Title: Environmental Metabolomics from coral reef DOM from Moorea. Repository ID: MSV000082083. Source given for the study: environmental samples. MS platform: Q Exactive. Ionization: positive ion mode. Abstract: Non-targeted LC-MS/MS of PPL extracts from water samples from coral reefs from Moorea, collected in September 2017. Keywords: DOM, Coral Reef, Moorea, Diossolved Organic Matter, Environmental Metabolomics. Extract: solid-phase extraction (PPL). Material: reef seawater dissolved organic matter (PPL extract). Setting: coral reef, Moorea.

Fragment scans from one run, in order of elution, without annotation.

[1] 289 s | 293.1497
{84.0446, 19}
{105.0700, 71}
{122.0966, 70}
{130.0501, 61}
{172.0607, 9}
{187.1251, 12}
{188.1073, 100}
{205.1347, 25}
{233.1297, 29}
{234.1127, 17}
{247.1463, 16}
{251.1396, 13}
{275.1364, 11}
{293.1463, 24}

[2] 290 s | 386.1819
{117.0547, 23}
{245.1174, 26}
{259.1329, 22}
{273.1127, 21}
{287.1282, 34}
{291.1231, 27}
{305.1388, 57}
{315.1230, 21}
{323.1497, 35}
{333.1337, 59}
{333.1702, 22}
{351.1070, 22}
{351.1448, 100}
{369.1561, 60}

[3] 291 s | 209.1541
{93.0701, 22}
{99.0443, 36}
{105.0701, 16}
{107.0858, 25}
{109.1014, 38}
{121.1015, 20}
{123.0807, 100}
{133.1014, 41}
{135.0807, 23}
{149.1329, 23}
{151.1121, 86}
{173.1328, 21}
{191.1434, 23}
{209.1537, 38}

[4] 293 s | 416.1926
{257.1188, 41}
{275.1298, 52}
{285.1140, 38}
{303.1245, 48}
{317.1406, 68}
{321.1354, 51}
{335.1140, 56}
{335.1508, 75}
{345.1355, 47}
{353.1252, 50}
{353.1626, 44}
{363.1465, 96}
{381.1185, 65}
{381.1576, 100}

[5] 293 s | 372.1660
{231.1026, 29}
{245.1178, 27}
{259.0972, 25}
{273.1144, 29}
{277.1078, 34}
{291.1232, 55}
{295.1177, 25}
{309.1336, 52}
{319.1180, 56}
{319.1549, 45}
{323.1136, 26}
{337.1287, 100}
{337.1658, 51}
{355.1395, 61}

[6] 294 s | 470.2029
{311.1287, 33}
{329.1395, 35}
{339.1235, 24}
{343.1526, 26}
{357.1338, 43}
{371.1494, 41}
{375.1464, 36}
{389.1223, 27}
{389.1639, 59}
{399.1396, 45}
{417.1557, 70}
{435.1706, 100}
{447.3459, 25}
{453.1841, 40}

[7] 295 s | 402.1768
{261.1126, 37}
{275.1284, 31}
{289.1075, 43}
{303.1233, 47}
{307.1179, 48}
{321.1338, 69}
{325.1287, 30}
{335.1130, 35}
{339.1442, 55}
{349.1288, 79}
{349.1657, 31}
{353.1242, 32}
{367.1393, 100}
{385.1496, 34}

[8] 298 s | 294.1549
{87.0443, 100}
{105.0549, 39}
{155.0707, 35}
{173.0813, 35}
{191.0918, 26}
{258.1130, 2}
{259.1179, 6}
{276.1235, 4}

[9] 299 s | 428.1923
{287.1280, 30}
{301.1437, 28}
{315.1232, 41}
{329.1390, 46}
{333.1340, 38}
{347.1128, 29}
{347.1497, 65}
{351.1449, 24}
{357.1342, 26}
{365.1618, 36}
{375.1448, 73}
{393.1161, 26}
{393.1551, 100}
{411.1694, 39}

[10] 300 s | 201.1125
{83.0494, 24}
{95.0856, 3}
{97.0649, 13}
{111.0442, 100}
{115.0755, 46}
{129.0547, 49}
{141.0911, 3}
{143.0705, 17}
{161.0811, 10}
{169.0862, 4}
{201.1124, 39}

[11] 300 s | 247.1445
{159.1172, 4}
{174.0918, 14}
{174.1280, 11}
{176.1075, 6}
{184.1125, 3}
{187.1122, 3}
{188.1077, 4}
{200.0946, 4}
{202.1231, 100}
{212.1076, 9}
{218.1059, 3}
{229.1326, 3}
{230.1181, 32}
{247.1449, 69}

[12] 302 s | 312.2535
{109.1014, 3}
{138.1281, 3}
{142.1229, 4}
{168.1387, 19}
{186.1493, 100}
{249.1124, 2}
{276.2325, 52}
{277.1075, 3}
{277.1438, 4}
{294.1359, 3}
{294.2430, 49}
{295.1179, 4}
{295.1545, 4}
{312.2538, 23}

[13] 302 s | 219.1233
{83.0494, 19}
{97.0650, 12}
{101.0599, 7}
{111.0443, 100}
{115.0756, 74}
{129.0548, 57}
{143.0706, 34}
{146.0273, 3}
{147.0656, 2}
{159.0210, 5}
{161.0812, 29}
{169.0863, 3}
{187.0970, 12}
{201.1124, 43}

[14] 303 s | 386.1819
{231.1026, 19}
{245.1178, 24}
{259.1335, 24}
{273.1126, 21}
{287.1284, 34}
{291.1236, 29}
{305.1390, 57}
{309.1339, 21}
{315.1232, 20}
{319.1189, 19}
{323.1499, 36}
{333.1337, 58}
{351.1449, 100}
{369.1564, 47}

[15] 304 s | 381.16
{173.0964, 40}
{187.1122, 46}
{215.1071, 54}
{229.1227, 54}
{257.1175, 57}
{271.1334, 57}
{285.1128, 50}
{299.1281, 53}
{303.1246, 49}
{317.1392, 86}
{335.1488, 46}
{345.1343, 55}
{349.1371, 51}
{363.1458, 100}

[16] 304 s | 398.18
{182.0499, 57}
{257.1176, 19}
{266.1076, 100}
{271.1335, 25}
{289.1436, 20}
{299.1281, 29}
{303.1237, 20}
{317.1391, 53}
{335.1497, 34}
{345.1337, 45}
{345.1714, 23}
{363.1451, 86}
{363.1824, 21}
{381.1555, 50}

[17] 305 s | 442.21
{315.1226, 43}
{329.1392, 53}
{343.1551, 44}
{347.1501, 46}
{361.1279, 58}
{361.1662, 64}
{371.1499, 41}
{379.1362, 49}
{389.1221, 45}
{389.1606, 73}
{407.1326, 77}
{407.1714, 100}
{425.1336, 46}
{442.2143, 46}

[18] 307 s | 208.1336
{84.9599, 32}
{100.0757, 3}
{102.9705, 6}
{119.0493, 5}
{120.9809, 3}
{125.9865, 6}
{135.0443, 73}
{143.9970, 12}
{162.0914, 2}
{166.1062, 2}
{180.0650, 3}
{190.0862, 3}
{190.1216, 4}
{208.1335, 100}

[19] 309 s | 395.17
{157.1019, 37}
{215.1073, 36}
{229.1217, 38}
{299.1288, 35}
{303.1237, 37}
{313.1436, 54}
{317.1401, 40}
{331.1197, 39}
{331.1568, 53}
{359.1500, 63}
{363.1542, 39}
{377.1619, 77}
{378.1588, 38}
{395.1710, 100}

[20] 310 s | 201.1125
{83.0493, 24}
{95.0856, 3}
{97.0649, 13}
{111.0442, 100}
{115.0754, 47}
{129.0547, 49}
{141.0911, 3}
{143.0704, 17}
{161.0810, 11}
{169.0861, 4}
{201.1123, 37}

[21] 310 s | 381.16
{215.1070, 32}
{229.1231, 31}
{257.1179, 43}
{271.1336, 40}
{275.1283, 31}
{299.1281, 31}
{303.1237, 33}
{317.1391, 56}
{335.1499, 39}
{345.1341, 41}
{345.1710, 32}
{363.1423, 57}
{364.1487, 29}
{381.1543, 100}

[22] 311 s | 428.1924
{287.1280, 34}
{301.1438, 28}
{315.1230, 38}
{329.1390, 44}
{333.1342, 33}
{347.1499, 62}
{351.1451, 31}
{361.1294, 27}
{365.1609, 43}
{375.1447, 72}
{379.1401, 32}
{393.1159, 26}
{393.1551, 100}
{411.1690, 48}

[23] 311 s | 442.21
{301.1436, 51}
{329.1390, 56}
{333.1340, 40}
{343.1548, 67}
{347.1498, 46}
{361.1283, 60}
{361.1658, 72}
{371.1492, 41}
{379.1354, 58}
{389.1131, 50}
{389.1641, 95}
{407.1326, 77}
{407.1784, 100}
{425.1423, 43}

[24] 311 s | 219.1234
{83.0494, 17}
{97.0650, 12}
{100.0759, 3}
{101.0599, 8}
{111.0443, 100}
{115.0756, 69}
{129.0549, 54}
{143.0706, 37}
{147.0656, 2}
{161.0812, 35}
{169.0862, 4}
{174.0586, 3}
{187.0969, 10}
{201.1125, 54}

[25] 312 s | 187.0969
{81.0702, 13}
{83.0494, 29}
{88.0218, 24}
{95.0495, 8}
{95.0856, 10}
{101.0599, 94}
{109.0650, 14}
{111.0443, 100}
{127.0755, 12}
{129.0549, 71}
{141.0911, 12}
{147.0655, 17}
{155.0705, 10}
{187.0970, 71}

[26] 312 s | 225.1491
{85.0287, 100}
{99.0443, 48}
{107.0858, 25}
{109.0650, 16}
{121.1014, 16}
{123.0807, 19}
{123.1170, 65}
{149.0965, 17}
{151.0757, 15}
{167.1071, 22}
{183.1382, 16}
{207.1029, 15}
{207.1384, 94}
{225.1493, 32}

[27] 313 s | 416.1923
{103.0756, 5}
{117.0549, 100}
{161.0816, 10}
{257.1178, 5}
{275.1284, 5}
{303.1237, 6}
{317.1392, 6}
{321.1345, 8}
{331.1186, 5}
{335.1494, 9}
{349.1299, 6}
{353.1608, 7}
{363.1453, 11}
{381.1560, 13}

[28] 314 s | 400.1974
{89.0599, 91}
{103.0756, 89}
{147.1019, 55}
{287.1285, 36}
{301.1441, 45}
{305.1392, 33}
{319.1181, 34}
{319.1550, 57}
{337.1288, 38}
{347.1501, 75}
{365.1230, 51}
{365.1611, 100}
{383.1713, 42}
{400.2007, 35}

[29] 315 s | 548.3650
{81.0702, 18}
{87.0443, 21}
{89.0599, 100}
{99.0806, 40}
{131.0709, 5}
{133.0862, 76}
{143.1070, 20}
{177.1125, 19}
{187.1334, 19}
{231.1593, 5}
{239.1491, 7}
{249.1705, 5}
{283.1746, 7}
{531.3380, 24}

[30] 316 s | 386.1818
{245.1176, 25}
{259.1339, 22}
{273.1132, 23}
{277.1441, 19}
{287.1288, 29}
{291.1236, 33}
{305.1390, 59}
{319.1187, 24}
{323.1497, 37}
{333.1340, 45}
{333.1711, 21}
{337.1291, 21}
{351.1451, 100}
{369.1558, 45}

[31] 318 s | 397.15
{187.1115, 56}
{213.0919, 56}
{241.1231, 60}
{273.1131, 74}
{287.1282, 64}
{301.1079, 57}
{301.1440, 63}
{315.1601, 75}
{319.1186, 62}
{333.1336, 100}
{361.1257, 64}
{361.1658, 57}
{379.1329, 66}
{379.1818, 57}

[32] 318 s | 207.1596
{83.0858, 6}
{89.0599, 100}
{101.0963, 13}
{107.0705, 3}
{133.0862, 14}
{145.1226, 3}
{151.0968, 8}

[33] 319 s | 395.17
{211.1123, 31}
{215.1072, 34}
{225.1278, 31}
{257.1167, 33}
{271.1337, 46}
{285.1489, 37}
{299.1286, 40}
{313.1434, 50}
{317.1396, 40}
{331.1547, 50}
{359.1499, 51}
{363.1530, 49}
{377.1617, 53}
{395.1717, 100}

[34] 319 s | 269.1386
{97.0650, 14}
{107.0857, 13}
{127.0755, 22}
{149.0600, 16}
{153.0912, 14}
{167.0706, 47}
{167.1070, 14}
{191.1070, 12}
{205.1226, 31}
{209.1173, 27}
{223.1332, 50}
{233.1177, 24}
{251.1281, 100}
{269.1384, 95}

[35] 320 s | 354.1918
{173.0963, 13}
{175.1120, 14}
{213.1278, 10}
{255.1386, 15}
{259.1334, 15}
{273.1487, 18}
{275.1645, 19}
{283.1331, 14}
{301.1433, 26}
{319.1541, 30}
{322.1286, 8}
{337.1288, 10}
{337.1649, 100}
{354.1955, 13}

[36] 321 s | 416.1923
{257.1178, 30}
{261.1129, 30}
{275.1283, 32}
{303.1230, 54}
{317.1387, 45}
{321.1340, 51}
{331.1183, 30}
{335.1496, 58}
{349.1291, 46}
{353.1605, 52}
{363.1445, 68}
{367.1394, 39}
{381.1548, 100}
{399.1682, 32}

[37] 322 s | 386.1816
{245.1185, 23}
{259.1334, 25}
{263.1285, 22}
{273.1127, 27}
{287.1281, 28}
{291.1231, 33}
{305.1387, 53}
{319.1184, 21}
{323.1494, 45}
{333.1336, 45}
{333.1703, 20}
{337.1291, 26}
{351.1446, 100}
{369.1554, 50}

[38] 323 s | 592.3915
{81.0702, 14}
{83.0858, 4}
{87.0443, 17}
{89.0599, 100}
{99.0806, 30}
{133.0862, 75}
{143.1069, 18}
{177.1129, 19}
{187.1334, 15}
{195.1228, 4}
{239.1489, 6}
{283.1754, 5}
{447.3477, 4}
{575.3630, 15}

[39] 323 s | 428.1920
{287.1285, 37}
{301.1439, 30}
{315.1230, 33}
{329.1388, 42}
{333.1336, 44}
{347.1498, 63}
{351.1446, 25}
{361.1293, 30}
{365.1603, 50}
{375.1443, 57}
{379.1384, 35}
{393.1545, 100}
{411.1662, 52}
{428.1954, 48}

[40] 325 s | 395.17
{173.0965, 38}
{187.1121, 39}
{229.1226, 51}
{243.1382, 42}
{271.1336, 61}
{285.1492, 48}
{299.1278, 45}
{313.1436, 65}
{317.1404, 42}
{331.1551, 77}
{359.1499, 56}
{377.1619, 75}
{378.1995, 54}
{395.1727, 100}

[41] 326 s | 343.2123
{107.0857, 52}
{139.0756, 54}
{149.0965, 74}
{159.1171, 54}
{179.1070, 100}
{195.1384, 45}
{205.1226, 61}
{217.1591, 88}
{233.1178, 55}
{235.1694, 53}
{245.1540, 73}
{263.1643, 64}
{289.1797, 78}
{307.1903, 61}

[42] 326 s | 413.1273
{215.1073, 9}
{229.1226, 9}
{231.1020, 9}
{271.1343, 10}
{289.1427, 9}
{303.1213, 9}
{317.1376, 12}
{331.1528, 10}
{332.1559, 9}
{377.1617, 10}
{378.1646, 17}
{395.1723, 9}
{396.1746, 10}
{413.1255, 100}

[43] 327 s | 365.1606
{171.1170, 49}
{227.1069, 51}
{241.1231, 57}
{255.1378, 49}
{259.1331, 60}
{283.1341, 54}
{287.1292, 57}
{301.1447, 81}
{307.1511, 67}
{319.1561, 76}
{329.1398, 68}
{347.1505, 100}
{347.1870, 94}
{365.1597, 86}

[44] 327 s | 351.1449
{157.1014, 28}
{171.1172, 26}
{199.1122, 33}
{227.1075, 34}
{245.1169, 29}
{259.1337, 31}
{273.1133, 30}
{287.1288, 40}
{287.1648, 27}
{305.1392, 34}
{315.1231, 33}
{315.1598, 39}
{333.1345, 46}
{351.1440, 100}

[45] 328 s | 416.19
{190.1592, 49}
{257.1176, 35}
{274.2171, 57}
{303.1230, 54}
{317.1388, 43}
{321.1340, 56}
{335.1493, 59}
{349.1285, 39}
{353.1601, 44}
{363.1443, 71}
{367.1395, 34}
{381.1553, 100}
{398.2720, 81}
{399.1681, 33}

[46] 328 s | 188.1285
{88.1123, 36}
{101.0235, 6}
{114.0915, 68}
{119.0341, 11}
{156.1022, 25}
{170.1179, 3}
{174.1128, 59}
{188.1284, 100}

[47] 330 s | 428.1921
{117.0549, 100}
{161.0814, 13}
{287.1283, 15}
{315.1230, 16}
{329.1389, 16}
{333.1341, 18}
{347.1497, 28}
{351.1444, 13}
{365.1605, 17}
{375.1443, 24}
{375.1823, 14}
{379.1402, 14}
{393.1541, 42}
{411.1662, 18}

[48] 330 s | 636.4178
{81.0703, 7}
{87.0443, 15}
{89.0600, 100}
{99.0807, 26}
{131.0705, 4}
{133.0862, 71}
{143.1070, 10}
{170.1545, 6}
{177.1126, 17}
{187.1334, 7}
{212.1763, 18}
{239.1494, 6}
{283.1750, 5}
{619.3917, 12}

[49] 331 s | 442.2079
{283.1335, 36}
{301.1439, 40}
{315.1599, 36}
{329.1393, 56}
{343.1549, 59}
{347.1500, 48}
{361.1276, 38}
{361.1660, 71}
{371.1497, 38}
{379.1342, 36}
{389.1603, 84}
{407.1314, 44}
{407.1763, 100}
{425.1910, 40}

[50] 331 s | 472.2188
{299.1282, 47}
{313.1441, 52}
{317.1394, 43}
{345.1339, 54}
{345.1709, 45}
{359.1499, 70}
{373.1670, 58}
{377.1200, 60}
{387.1446, 50}
{391.1815, 69}
{401.1591, 47}
{405.1603, 50}
{419.1700, 87}
{437.1902, 100}

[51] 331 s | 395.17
{164.0711, 44}
{196.0976, 39}
{229.1225, 37}
{243.1387, 42}
{271.1336, 54}
{285.1490, 43}
{299.1283, 45}
{313.1436, 53}
{317.1387, 38}
{331.1548, 74}
{349.1653, 37}
{359.1500, 67}
{377.1609, 67}
{395.1707, 100}

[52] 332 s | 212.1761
{89.0711, 2}
{152.1437, 43}
{170.1543, 100}
{171.1494, 9}
{212.1761, 83}

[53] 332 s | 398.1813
{257.1178, 24}
{271.1337, 26}
{275.1278, 22}
{289.1438, 26}
{299.1281, 29}
{303.1229, 29}
{317.1390, 56}
{335.1494, 48}
{345.1342, 41}
{345.1711, 26}
{349.1295, 24}
{363.1447, 100}
{363.1823, 35}
{381.1552, 59}

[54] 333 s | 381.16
{173.0963, 55}
{215.1074, 58}
{229.1230, 65}
{257.1170, 58}
{271.1334, 80}
{275.1291, 52}
{285.1127, 56}
{285.1489, 47}
{299.1279, 67}
{299.1645, 50}
{303.1229, 63}
{317.1393, 81}
{345.1339, 61}
{363.1423, 100}

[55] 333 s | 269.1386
{97.0650, 7}
{123.0806, 6}
{127.0756, 14}
{139.0756, 7}
{149.0601, 11}
{151.0393, 6}
{167.0707, 33}
{191.1071, 7}
{205.1226, 19}
{207.1385, 6}
{223.1330, 37}
{233.1175, 11}
{251.1281, 64}
{269.1385, 100}

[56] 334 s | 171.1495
{83.0858, 12}
{89.0711, 72}
{171.1495, 100}

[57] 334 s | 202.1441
{79.0545, 7}
{83.0858, 11}
{93.0700, 5}
{97.1013, 33}
{107.0857, 28}
{124.1123, 9}
{125.0963, 49}
{135.0806, 24}
{142.1229, 14}
{152.1072, 7}
{153.0912, 21}
{170.1178, 100}
{171.1017, 3}
{184.1698, 5}

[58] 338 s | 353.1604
{103.0755, 52}
{159.1174, 43}
{187.1124, 46}
{215.1075, 59}
{229.1227, 67}
{243.1384, 47}
{257.1176, 58}
{271.1337, 53}
{275.1285, 59}
{289.1440, 76}
{307.1537, 45}
{317.1390, 64}
{335.1512, 97}
{353.1612, 100}

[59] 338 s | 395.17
{215.1080, 30}
{225.1276, 29}
{243.1386, 30}
{253.1232, 30}
{271.1334, 47}
{285.1488, 36}
{299.1281, 42}
{313.1436, 39}
{317.1395, 36}
{331.1547, 55}
{349.1660, 33}
{359.1503, 55}
{377.1612, 63}
{395.1705, 100}

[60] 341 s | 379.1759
{173.0966, 30}
{213.1275, 27}
{227.1075, 24}
{241.1230, 32}
{255.1384, 33}
{269.1527, 29}
{283.1332, 28}
{297.1490, 32}
{301.1087, 24}
{301.1442, 30}
{315.1598, 42}
{343.1548, 37}
{361.1662, 54}
{379.1762, 100}

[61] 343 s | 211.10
{105.0337, 62}
{105.0700, 2}
{107.0857, 4}
{149.0600, 100}

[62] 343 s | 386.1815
{101.0599, 75}
{245.1177, 31}
{273.1125, 29}
{277.1440, 28}
{287.1282, 35}
{291.1231, 41}
{305.1387, 63}
{319.1183, 32}
{323.1494, 55}
{333.1335, 54}
{333.1705, 34}
{337.1289, 35}
{351.1445, 100}
{369.1539, 51}

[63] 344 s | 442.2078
{287.1282, 32}
{301.1436, 32}
{315.1595, 30}
{329.1386, 45}
{343.1545, 46}
{347.1502, 44}
{361.1656, 63}
{375.1452, 40}
{379.1808, 37}
{389.1591, 64}
{393.1582, 38}
{407.1309, 38}
{407.1745, 100}
{425.1879, 44}

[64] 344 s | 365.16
{171.1172, 26}
{199.1124, 30}
{241.1227, 37}
{255.1388, 30}
{259.1332, 29}
{273.1494, 28}
{283.1331, 25}
{287.1289, 29}
{301.1441, 45}
{319.1548, 33}
{329.1383, 35}
{333.1357, 24}
{347.1503, 63}
{365.1596, 100}

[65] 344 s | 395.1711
{145.1015, 34}
{187.1118, 35}
{229.1232, 41}
{253.1232, 35}
{271.1337, 46}
{285.1490, 42}
{289.1443, 34}
{299.1283, 52}
{313.1439, 46}
{317.1402, 38}
{331.1547, 55}
{359.1504, 44}
{377.1584, 68}
{395.1714, 100}

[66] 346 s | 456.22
{315.1230, 47}
{329.1390, 49}
{343.1552, 61}
{357.1709, 71}
{361.1284, 68}
{375.1413, 78}
{375.1858, 53}
{385.1663, 47}
{393.1502, 58}
{403.1372, 58}
{403.1823, 88}
{421.1385, 100}
{421.1975, 81}
{439.1493, 57}

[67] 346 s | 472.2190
{313.1443, 50}
{341.1394, 44}
{359.1494, 54}
{373.1660, 58}
{377.1631, 63}
{387.1453, 43}
{391.1798, 78}
{405.1585, 53}
{409.1940, 43}
{419.1713, 100}
{423.1701, 41}
{437.1387, 50}
{437.1906, 86}
{447.3496, 48}

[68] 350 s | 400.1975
{115.0756, 41}
{259.1338, 31}
{287.1284, 38}
{301.1438, 35}
{305.1389, 39}
{319.1546, 52}
{333.1340, 33}
{337.1653, 38}
{347.1496, 55}
{347.1869, 27}
{351.1451, 30}
{365.1225, 27}
{365.1604, 100}
{383.1728, 48}

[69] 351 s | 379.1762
{227.1078, 26}
{255.1383, 33}
{269.1181, 24}
{269.1532, 24}
{283.1334, 28}
{287.1604, 23}
{297.1487, 30}
{301.1437, 33}
{315.1599, 40}
{333.1707, 29}
{343.1546, 44}
{361.1275, 23}
{361.1656, 48}
{379.1753, 100}

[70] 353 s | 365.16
{157.1016, 28}
{199.1123, 27}
{241.1231, 31}
{245.1172, 25}
{255.1389, 29}
{259.1340, 31}
{287.1284, 28}
{301.1441, 46}
{319.1545, 31}
{329.1386, 31}
{329.1758, 24}
{347.1494, 52}
{347.1867, 25}
{365.1603, 100}

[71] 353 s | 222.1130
{105.0700, 88}
{122.0966, 8}
{130.0652, 4}
{148.0759, 100}
{190.0865, 3}
{208.0972, 9}
{222.1129, 22}

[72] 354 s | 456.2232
{315.1595, 43}
{329.1386, 46}
{343.1208, 47}
{343.1535, 49}
{357.1715, 47}
{361.1270, 52}
{361.1667, 51}
{375.1434, 63}
{375.1821, 54}
{385.1648, 52}
{403.1800, 93}
{421.1383, 100}
{421.1985, 82}
{439.1497, 45}

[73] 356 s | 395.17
{225.1291, 39}
{243.1378, 41}
{253.1240, 40}
{271.1332, 54}
{285.1491, 44}
{299.1277, 46}
{313.1435, 56}
{317.1393, 62}
{331.1546, 70}
{349.1670, 40}
{359.1500, 68}
{363.1440, 41}
{377.1588, 85}
{395.1742, 100}

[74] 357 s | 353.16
{173.0966, 44}
{187.1120, 52}
{215.1070, 55}
{229.1228, 69}
{243.1390, 44}
{247.1338, 53}
{257.1176, 70}
{275.1287, 56}
{289.1441, 81}
{307.1548, 45}
{317.1388, 62}
{317.1760, 47}
{335.1499, 93}
{353.1593, 100}

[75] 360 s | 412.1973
{271.1334, 24}
{285.1491, 25}
{289.1440, 20}
{299.1281, 25}
{313.1436, 32}
{317.1390, 34}
{331.1546, 49}
{335.1498, 23}
{345.1342, 23}
{349.1654, 42}
{359.1492, 50}
{363.1455, 22}
{377.1596, 100}
{395.1714, 64}

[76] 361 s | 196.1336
{105.0701, 3}
{107.0857, 3}
{122.0967, 3}
{133.0650, 2}
{150.0917, 10}
{150.1278, 3}
{178.1230, 100}
{196.1335, 87}

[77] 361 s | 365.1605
{99.0442, 48}
{159.0658, 27}
{199.1119, 24}
{213.1279, 23}
{241.1230, 31}
{255.1376, 29}
{259.1316, 25}
{287.1292, 30}
{301.1441, 35}
{319.1553, 30}
{329.1390, 28}
{329.1756, 23}
{347.1505, 49}
{365.1588, 100}

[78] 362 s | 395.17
{211.1127, 33}
{215.1075, 35}
{229.1229, 40}
{243.1387, 34}
{257.1172, 37}
{271.1337, 51}
{285.1490, 47}
{299.1281, 44}
{313.1441, 40}
{317.1392, 45}
{331.1548, 52}
{359.1473, 45}
{377.1608, 64}
{395.1704, 100}

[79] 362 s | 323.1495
{109.0651, 26}
{145.1015, 24}
{157.1014, 24}
{159.1171, 25}
{203.1067, 24}
{217.1227, 32}
{231.1378, 24}
{245.1173, 34}
{259.1338, 36}
{263.1286, 24}
{277.1437, 31}
{287.1646, 23}
{305.1391, 50}
{323.1484, 100}

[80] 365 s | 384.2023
{243.1383, 35}
{257.1537, 24}
{271.1334, 30}
{285.1489, 32}
{289.1437, 25}
{303.1595, 75}
{317.1394, 25}
{321.1333, 26}
{321.1703, 71}
{331.1544, 81}
{349.1281, 39}
{349.1656, 100}
{367.1382, 38}
{367.1768, 55}

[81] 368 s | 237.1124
{93.0700, 11}
{121.0650, 14}
{131.0857, 12}
{135.0806, 15}
{137.0600, 11}
{137.0963, 12}
{159.1172, 52}
{163.0757, 21}
{165.0913, 21}
{177.0912, 11}
{177.1276, 20}
{181.0863, 29}
{219.1383, 20}
{237.1124, 100}

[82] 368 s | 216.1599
{83.0857, 4}
{100.0758, 3}
{111.0806, 12}
{139.0755, 33}
{156.1386, 42}
{181.1235, 3}
{184.1335, 100}
{188.1070, 2}

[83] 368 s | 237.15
{107.0857, 5}
{121.0649, 6}
{135.0805, 8}
{145.1015, 5}
{149.0965, 7}
{159.1172, 20}
{163.0756, 10}
{165.0913, 5}
{177.0914, 8}
{177.1276, 8}
{181.0865, 8}
{191.1068, 7}
{219.1381, 12}
{237.1488, 100}

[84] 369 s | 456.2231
{241.1225, 49}
{315.1595, 51}
{325.1432, 47}
{329.1389, 51}
{343.1552, 75}
{357.1709, 57}
{361.1671, 58}
{375.1380, 56}
{375.1846, 67}
{393.1505, 68}
{403.1775, 88}
{407.1782, 55}
{421.1467, 71}
{421.1948, 100}

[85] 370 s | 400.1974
{115.0756, 30}
{204.1751, 100}
{287.1283, 37}
{301.1439, 32}
{305.1389, 38}
{319.1546, 42}
{333.1338, 33}
{337.1652, 34}
{347.1493, 46}
{347.1868, 32}
{351.1449, 40}
{365.1603, 90}
{365.1980, 33}
{383.1704, 42}

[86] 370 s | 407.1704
{99.0443, 86}
{119.0857, 54}
{145.1015, 54}
{173.0968, 53}
{253.1226, 67}
{257.1187, 53}
{267.1384, 57}
{285.1488, 60}
{313.1438, 61}
{327.1596, 57}
{331.1548, 59}
{345.1700, 70}
{373.1638, 68}
{391.1780, 100}

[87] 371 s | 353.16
{119.0858, 38}
{145.1017, 37}
{173.0963, 43}
{187.1122, 42}
{215.1073, 49}
{229.1228, 70}
{243.1386, 44}
{257.1178, 47}
{275.1284, 52}
{289.1438, 71}
{293.1392, 38}
{317.1390, 44}
{335.1495, 69}
{353.1590, 100}

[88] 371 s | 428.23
{301.1439, 46}
{315.1229, 45}
{315.1599, 35}
{329.1757, 40}
{333.1333, 53}
{347.1494, 56}
{347.1866, 40}
{365.1601, 54}
{375.1433, 52}
{375.1819, 51}
{379.1359, 46}
{393.1542, 100}
{393.1934, 55}
{411.1618, 47}

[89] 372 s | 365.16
{99.0443, 35}
{157.1014, 29}
{213.1281, 30}
{227.1075, 32}
{241.1232, 34}
{287.1286, 36}
{301.1441, 40}
{305.1395, 29}
{319.1549, 35}
{329.1757, 36}
{333.1374, 28}
{347.1493, 58}
{347.1869, 45}
{365.1591, 100}

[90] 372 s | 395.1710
{157.1007, 56}
{229.1225, 56}
{257.1186, 67}
{271.1355, 73}
{285.1508, 72}
{299.1301, 67}
{313.1460, 78}
{317.1414, 95}
{331.1566, 90}
{359.1481, 62}
{363.1476, 59}
{377.1574, 100}
{377.2043, 61}
{395.1735, 66}

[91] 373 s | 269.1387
{97.0650, 8}
{127.0756, 18}
{139.0755, 9}
{149.0602, 12}
{151.0392, 13}
{167.0706, 50}
{195.1018, 9}
{197.0811, 14}
{205.1228, 21}
{207.1384, 10}
{223.1333, 39}
{233.1177, 12}
{251.1282, 85}
{269.1385, 100}
